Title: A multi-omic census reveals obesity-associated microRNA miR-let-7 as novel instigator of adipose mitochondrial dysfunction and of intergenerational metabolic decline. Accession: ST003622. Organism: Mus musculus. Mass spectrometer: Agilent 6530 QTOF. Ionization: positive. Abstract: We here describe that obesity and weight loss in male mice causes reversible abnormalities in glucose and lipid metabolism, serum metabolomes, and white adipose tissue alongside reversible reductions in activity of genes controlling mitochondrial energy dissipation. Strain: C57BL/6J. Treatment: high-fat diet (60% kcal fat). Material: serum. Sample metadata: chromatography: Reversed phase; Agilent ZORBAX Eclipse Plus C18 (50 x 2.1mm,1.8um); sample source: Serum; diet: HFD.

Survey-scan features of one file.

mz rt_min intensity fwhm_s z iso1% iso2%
605.423 7.93 7.7e2 3 - - -
860.599 7.94 2.5e3 8 - - -
722.493 7.94 9.4e2 4 - - -
124.085 7.94 7.0e2 21 - - -
556.435 7.95 3.0e3 4 1 33 -
294.173 7.95 9.1e2 4 - - -
834.442 7.95 7.9e2 5 - - -
228.266 7.95 3.5e3 5 - - -
122.090 7.95 1.2e3 2 - - -
184.982 7.95 1.1e3 5 - - -
273.164 7.95 8.9e2 3 - - -
127.111 7.95 7.5e2 3 - - -
427.244 7.96 2.2e3 2 1 32 -
517.364 7.96 1.3e3 3 - - -
158.963 7.96 7.8e2 4 - - -
459.268 7.96 7.8e2 5 - - -
577.360 7.96 6.9e2 2 - - -
256.300 7.96 4.3e3 3 - - -
441.524 7.96 8.8e2 4 - - -
121.168 7.96 7.2e2 3 - - -
122.053 7.97 2.2e3 22 - - -
352.337 7.97 1.0e3 15 - - -
790.427 7.97 7.5e2 8 1 55 69
836.438 7.97 7.0e2 3 - - -
473.344 7.98 2.4e3 2 1 23 -
297.239 7.98 1.3e3 2 - - -
294.179 7.98 1.2e3 5 - - -
766.534 7.98 1.0e3 2 - - -
429.319 7.99 4.1e3 3 1 30 -
357.239 7.99 3.7e3 2 1 24 -
766.521 7.99 1.1e3 7 - - -
195.122 7.99 1.1e3 10 - - -
659.474 7.99 8.5e2 7 2 64 -
746.405 7.99 7.8e2 4 - - -
600.472 7.99 7.5e2 5 - - -
101.079 7.99 2.6e3 8 - - -
401.263 7.99 2.4e3 3 1 26 -
445.294 7.99 1.3e3 3 - - -
834.459 7.99 8.3e2 4 - - -
438.377 8.00 9.0e2 4 - - -
459.278 8.00 8.2e2 7 - - -
333.294 8.00 7.9e2 2 - - -
447.344 8.00 2.8e3 12 - - -
434.333 8.00 2.7e3 12 - - -
276.169 8.00 1.4e3 6 - - -
350.324 8.01 1.5e3 6 - - -
146.980 8.01 1.4e3 3 - - -
427.248 8.01 1.0e3 2 - - -
130.159 8.01 1.7e3 2 - - -
834.449 8.01 8.9e2 4 - - -
659.489 8.01 7.7e2 8 - - -
615.447 8.01 7.3e2 4 - - -
85.101 8.02 4.1e3 13 - - -
57.070 8.02 1.7e3 8 - - -
480.235 8.02 1.6e3 7 1 38 -
664.452 8.02 1.0e3 16 - - -
158.154 8.02 2.1e3 3 - - -
663.452 8.02 1.8e3 9 1 50 -
114.067 8.02 1.5e3 7 - - -
417.300 8.02 1.4e3 6 - - -
405.291 8.02 1.2e3 6 1 27 -
448.350 8.02 1.2e3 4 - - -
678.475 8.02 1.0e3 9 - - -
455.303 8.02 1.0e3 2 - - -
435.335 8.02 9.4e2 10 - - -
894.490 8.02 7.3e2 4 - - -
634.451 8.02 7.1e2 13 - - -
279.158 8.02 7.0e2 3 - - -
350.328 8.03 1.6e3 3 - - -
923.012 8.03 1.1e3 5 - - -
766.534 8.04 1.0e3 2 1 65 -
615.458 8.04 7.4e2 3 - - -
485.193 8.04 1.3e3 6 - - -
385.286 8.05 1.4e3 2 - - -
941.706 8.05 7.2e2 6 - - -
426.315 8.06 8.3e2 4 - - -
394.345 8.06 7.3e2 5 - - -
685.434 8.06 1.1e3 6 - - -
227.125 8.07 1.8e3 3 - - -
294.176 8.07 7.9e2 4 - - -
271.153 8.08 7.1e2 12 - - -
810.550 8.09 7.5e2 7 - - -
678.464 8.09 7.6e2 7 - - -
273.165 8.09 7.5e2 5 - - -
114.063 8.11 8.7e2 2 - - -
331.204 8.12 8.1e2 6 - - -
104.106 8.13 2.5e3 9 - - -
143.031 8.14 2.0e3 7 - - -
983.702 8.15 6.9e2 6 - - -
217.106 8.15 1.3e3 1 - - -
974.801 8.15 9.2e2 5 - - -
692.829 8.15 6.9e2 4 - - -
997.681 8.16 1.2e3 9 - - -
941.691 8.16 1.0e3 9 1 65 -
1042.786 8.16 8.0e2 5 - - -
488.863 8.16 7.9e2 2 - - -
838.832 8.17 1.3e3 5 - - -
430.910 8.17 3.3e3 5 - - -
443.304 8.17 3.2e3 9 - - -
362.923 8.17 3.2e3 6 - - -
498.897 8.17 2.4e3 6 - - -
294.938 8.17 1.7e3 4 - - -
770.839 8.17 1.7e3 6 - - -
702.856 8.17 1.6e3 5 - - -
509.279 8.17 1.3e3 8 1 34 -
998.688 8.17 8.8e2 6 - - -
420.881 8.17 8.3e2 5 - - -
566.884 8.18 2.5e3 5 - - -
899.434 8.18 2.4e3 6 1 57 39
634.870 8.18 2.2e3 4 - - -
485.186 8.18 1.9e3 10 - - -
906.816 8.18 1.1e3 5 - - -
121.138 8.18 7.7e2 4 - - -
216.920 8.18 1.5e3 8 - - -
135.001 8.18 1.2e3 2 - - -
243.134 8.18 7.0e2 5 - - -
583.872 8.19 1.3e3 1 - - -
686.427 8.19 7.2e2 5 - - -
243.940 8.20 3.9e3 2 - - -
311.926 8.20 1.4e3 2 - - -
685.431 8.20 1.2e3 8 1 57 -
464.890 8.20 1.1e3 1 - - -
619.432 8.20 9.1e2 5 - - -
481.879 8.20 1.0e3 1 - - -
444.309 8.20 7.3e2 3 - - -
771.480 8.20 7.3e2 9 1 59 -
455.303 8.21 1.7e3 12 - - -
619.425 8.21 8.8e2 3 - - -
266.924 8.21 8.7e2 2 - - -
175.953 8.21 2.8e3 3 - - -
277.921 8.21 2.7e3 1 - - -
260.931 8.21 2.6e3 2 - - -
181.948 8.21 2.5e3 2 - - -
345.905 8.21 2.4e3 2 - - -
362.898 8.21 2.4e3 1 - - -
430.883 8.21 1.6e3 1 - - -
413.894 8.21 1.4e3 2 - - -
328.918 8.21 1.0e3 2 - - -
105.041 8.21 9.2e2 6 - - -
683.422 8.21 8.5e2 10 - - -
583.850 8.21 7.8e2 1 - - -
727.450 8.22 8.2e2 10 - - -
227.123 8.22 3.4e3 10 - - -
261.129 8.22 2.4e3 5 - - -
305.157 8.22 9.4e2 4 - - -
576.397 8.22 7.3e2 3 - - -
259.941 8.22 7.1e2 3 - - -
531.380 8.23 1.7e3 3 - - -
165.923 8.23 1.3e3 2 - - -
575.407 8.23 1.2e3 3 - - -
233.913 8.23 1.2e3 3 - - -
250.901 8.23 1.1e3 2 - - -
301.896 8.23 7.9e2 3 - - -
82.945 8.23 3.0e3 1 - - -
443.315 8.23 2.9e3 2 - - -
399.304 8.23 2.9e3 2 1 26 -
105.043 8.23 1.2e3 4 - - -
173.077 8.23 1.1e3 2 - - -
427.245 8.23 1.0e3 3 - - -
331.090 8.23 9.4e2 2 - - -
355.278 8.24 2.6e3 3 1 27 -
218.917 8.24 1.7e3 2 - - -
284.908 8.24 1.1e3 2 - - -
379.111 8.25 3.6e3 2 - - -
901.417 8.25 1.9e3 2 1 48 26
135.001 8.25 1.8e3 2 - - -
488.868 8.25 1.6e3 1 - - -
312.128 8.25 1.4e3 2 - - -
444.329 8.25 7.5e2 5 - - -
941.691 8.25 7.3e2 2 1 56 -
343.129 8.25 3.9e3 2 1 19 -
411.115 8.25 2.0e3 2 - - -
447.096 8.25 1.8e3 2 - - -
624.841 8.25 1.8e3 2 - - -
556.855 8.25 1.5e3 2 - - -
194.116 8.25 1.4e3 2 - - -
583.070 8.25 1.1e3 1 - - -
896.786 8.25 9.5e2 2 - - -
997.687 8.25 8.2e2 8 - - -
547.093 8.25 8.0e2 2 - - -
651.062 8.25 7.9e2 2 - - -
104.106 8.26 2.6e3 4 - - -
828.800 8.26 1.1e3 2 - - -
964.773 8.26 9.6e2 2 - - -
1032.754 8.26 9.1e2 2 - - -
227.069 8.26 2.1e3 2 - - -
940.814 8.26 9.5e2 2 - - -
228.954 8.26 8.2e2 3 - - -
635.878 8.27 8.1e2 2 - - -
227.955 8.27 1.9e3 5 - - -
703.871 8.27 9.7e2 2 - - -
899.449 8.27 9.4e2 3 - - -
215.126 8.28 2.9e3 4 1 18 -
1042.799 8.28 3.8e3 3 1 23 -
355.155 8.28 1.4e3 2 - - -
922.795 8.28 1.0e3 7 - - -
786.822 8.28 8.9e2 2 - - -
455.300 8.29 8.7e2 3 - - -
990.779 8.29 8.4e2 5 - - -
561.110 8.29 3.4e3 3 - - -
629.097 8.29 2.5e3 3 1 28 -
494.125 8.29 1.5e3 2 - - -
106.951 8.29 1.1e3 5 - - -
64.104 8.29 1.0e3 4 - - -
718.841 8.29 8.4e2 3 - - -
990.791 8.29 8.3e2 4 - - -
697.081 8.30 1.9e3 4 1 32 -
765.073 8.30 1.8e3 3 1 31 -
833.059 8.30 1.4e3 3 1 34 -
969.032 8.30 1.2e3 3 - - -
901.046 8.30 1.2e3 3 - - -
650.852 8.30 1.0e3 8 - - -
446.888 8.31 1.6e3 7 - - -
582.864 8.31 1.1e3 5 - - -
310.916 8.31 9.2e2 5 - - -
1037.026 8.31 8.5e2 3 - - -
759.284 8.31 7.9e2 2 - - -
242.926 8.31 2.9e3 8 - - -
378.901 8.31 1.4e3 9 - - -
786.831 8.31 9.1e2 3 - - -
562.112 8.31 8.1e2 4 - - -
399.181 8.32 2.7e3 2 - - -
399.308 8.32 1.1e3 4 - - -
339.158 8.33 2.1e3 2 - - -
407.146 8.33 1.2e3 2 - - -
273.169 8.33 1.9e3 4 - - -
149.126 8.33 1.5e3 5 - - -
147.982 8.33 7.3e2 4 - - -
421.224 8.34 2.6e3 1 - - -
514.875 8.34 1.3e3 6 - - -
439.150 8.34 3.8e3 3 1 30 -
507.138 8.34 2.9e3 2 - - -
443.204 8.34 1.5e3 2 - - -
336.312 8.34 1.5e3 2 - - -
643.114 8.34 1.4e3 2 1 33 -
447.343 8.34 1.1e3 4 - - -
711.099 8.34 9.6e2 3 - - -
779.092 8.34 8.9e2 2 - - -
786.819 8.34 8.2e2 2 - - -
103.132 8.34 7.4e2 4 - - -
182.190 8.35 2.3e3 2 - - -
575.123 8.35 1.6e3 2 - - -
465.249 8.35 1.3e3 2 - - -
186.009 8.35 1.0e3 2 - - -
178.122 8.35 9.7e2 5 - - -
434.197 8.36 1.5e3 2 - - -
331.210 8.36 1.3e3 4 - - -
380.332 8.36 1.1e3 3 - - -
298.347 8.36 2.1e3 2 - - -
122.094 8.36 1.6e3 2 - - -
200.238 8.36 1.5e3 2 - - -
290.267 8.36 8.8e2 3 - - -
380.337 8.36 7.9e2 4 - - -
275.276 8.36 7.0e2 2 - - -
304.299 8.37 3.1e3 2 - - -
230.251 8.37 1.9e3 2 - - -
332.329 8.37 2.1e3 2 - - -
402.358 8.37 1.2e3 2 - - -
121.169 8.38 7.5e2 7 - - -
121.139 8.38 1.4e3 12 - - -
118.087 8.39 1.4e3 3 - - -
393.299 8.39 8.0e2 5 - - -
140.068 8.39 7.3e2 7 - - -
455.301 8.39 1.2e3 6 - - -
391.288 8.40 1.3e3 2 - - -
114.067 8.40 1.2e3 16 - - -
430.389 8.40 1.1e3 2 - - -
997.694 8.41 8.3e2 4 - - -
859.604 8.42 3.7e3 31 - - -
391.286 8.42 1.6e3 8 - - -
861.603 8.42 7.5e2 3 - - -
335.222 8.42 1.4e3 3 - - -
227.123 8.42 1.1e3 5 - - -
426.315 8.42 8.2e2 9 - - -
294.181 8.42 7.7e2 3 - - -
664.459 8.42 7.5e2 14 - - -
388.393 8.43 2.6e3 2 - - -
195.125 8.43 7.6e2 7 - - -
378.899 8.43 7.1e2 3 - - -
149.121 8.43 7.1e2 3 - - -
276.167 8.43 1.2e3 4 - - -
663.456 8.44 1.3e3 20 - - -
135.003 8.44 7.5e2 19 - - -
915.416 8.45 7.7e2 14 - - -
394.351 8.45 7.7e2 5 - - -
435.327 8.45 9.8e2 2 - - -
294.182 8.45 8.0e2 2 - - -
974.804 8.45 7.0e2 5 - - -
899.441 8.46 1.4e3 21 - - -
480.233 8.46 1.3e3 7 1 41 -
894.485 8.46 1.2e3 9 1 53 -
860.609 8.47 2.5e3 15 1 39 -
217.107 8.47 1.2e3 4 - - -
678.477 8.47 7.5e2 10 - - -
143.033 8.47 1.6e3 9 - - -
150.026 8.47 1.3e3 10 - - -
217.104 8.47 1.2e3 4 - - -
448.352 8.47 9.1e2 4 - - -
1042.787 8.47 8.7e2 9 - - -
362.929 8.48 1.7e3 6 - - -
459.278 8.49 8.9e2 8 - - -
719.456 8.49 8.0e2 3 - - -
703.485 8.49 1.2e3 5 - - -
471.264 8.49 1.1e3 8 - - -
103.131 8.49 9.8e2 20 - - -
360.339 8.49 7.2e2 5 - - -
293.174 8.50 3.9e3 65 - - -
458.280 8.50 2.1e3 18 - - -
100.156 8.50 1.1e3 6 - - -
147.982 8.50 1.0e3 4 - - -
261.134 8.50 7.9e2 5 - - -
894.489 8.51 9.7e2 11 - - -
182.191 8.51 9.4e2 4 - - -
766.532 8.51 8.1e2 14 - - -
443.304 8.52 1.8e3 31 - - -
417.300 8.52 1.5e3 13 1 39 -
473.271 8.52 8.4e2 12 - - -
447.346 8.53 2.3e3 31 1 33 -
242.926 8.53 1.2e3 7 - - -
273.166 8.53 9.0e2 9 - - -
178.121 8.53 7.0e2 7 - - -
57.070 8.54 1.3e3 21 - - -
276.168 8.54 1.2e3 10 - - -
601.440 8.54 9.2e2 11 - - -
100.157 8.55 1.2e3 3 - - -
217.106 8.55 9.7e2 3 - - -
703.473 8.55 7.4e2 4 - - -
360.342 8.55 7.0e2 12 - - -
249.206 8.56 1.6e3 3 - - -
85.101 8.57 2.5e3 49 - - -
271.187 8.57 1.7e3 2 - - -
391.284 8.57 1.6e3 19 - - -
485.192 8.57 1.3e3 16 - - -
150.026 8.57 9.3e2 3 - - -
459.270 8.57 8.1e2 4 - - -
121.139 8.57 1.3e3 6 - - -
579.436 8.57 7.9e2 2 - - -
195.122 8.57 7.6e2 4 - - -
342.375 8.58 1.5e3 3 - - -
217.104 8.58 1.4e3 3 - - -
557.417 8.58 7.8e2 5 - - -
298.348 8.58 8.7e2 16 - - -
257.302 8.58 7.1e2 2 - - -
498.900 8.59 1.5e3 36 - - -
294.941 8.59 1.2e3 10 - - -
722.504 8.59 8.2e2 6 - - -
406.201 8.60 1.5e3 6 - - -
480.233 8.60 1.4e3 5 - - -
182.188 8.60 9.0e2 4 - - -
114.066 8.60 1.3e3 3 - - -
294.937 8.60 1.3e3 4 - - -
448.351 8.60 8.7e2 9 - - -
229.270 8.60 7.7e2 3 - - -
363.212 8.60 7.0e2 4 - - -
242.929 8.61 8.4e2 3 - - -
983.719 8.61 7.4e2 3 - - -
257.308 8.61 7.4e2 2 - - -
261.134 8.61 7.2e2 9 - - -
838.845 8.62 7.5e2 5 - - -
455.298 8.63 1.9e3 4 - - -
100.155 8.63 1.3e3 4 - - -
150.026 8.64 1.3e3 6 - - -
128.151 8.64 9.0e2 6 - - -
422.325 8.65 1.5e3 9 - - -
468.414 8.65 1.5e3 6 - - -
566.882 8.65 1.3e3 8 - - -
294.178 8.65 1.1e3 2 - - -
459.276 8.65 1.0e3 5 - - -
1013.677 8.65 7.5e2 7 - - -
406.207 8.66 1.4e3 5 - - -
480.239 8.66 1.1e3 4 - - -
471.272 8.66 8.2e2 3 - - -
271.153 8.66 7.1e2 4 - - -
860.614 8.66 2.0e3 18 - - -
417.301 8.66 1.6e3 5 - - -
342.371 8.67 1.6e3 14 1 34 -
899.438 8.67 1.4e3 12 - - -
257.302 8.67 8.0e2 5 - - -
426.310 8.67 7.0e2 3 - - -
149.123 8.67 7.0e2 8 - - -
217.106 8.68 1.3e3 10 - - -
59.061 8.68 1.0e3 32 - - -
273.166 8.68 7.1e2 4 - - -
294.938 8.68 1.1e3 22 - - -
997.690 8.68 9.6e2 22 - - -
71.086 8.69 3.4e3 69 - - -
121.141 8.69 1.0e3 3 - - -
448.349 8.69 8.9e2 2 - - -
861.624 8.69 7.5e2 9 - - -
383.207 8.70 1.2e3 2 - - -
663.447 8.70 1.0e3 8 - - -
158.152 8.70 8.6e2 11 - - -
360.337 8.70 7.2e2 6 - - -
276.166 8.71 1.2e3 3 - - -
352.339 8.71 1.1e3 18 - - -
242.925 8.71 9.3e2 6 - - -
810.552 8.71 7.0e2 17 - - -
456.306 8.71 6.9e2 2 - - -
438.503 8.72 7.3e2 3 - - -
405.294 8.73 1.5e3 6 - - -
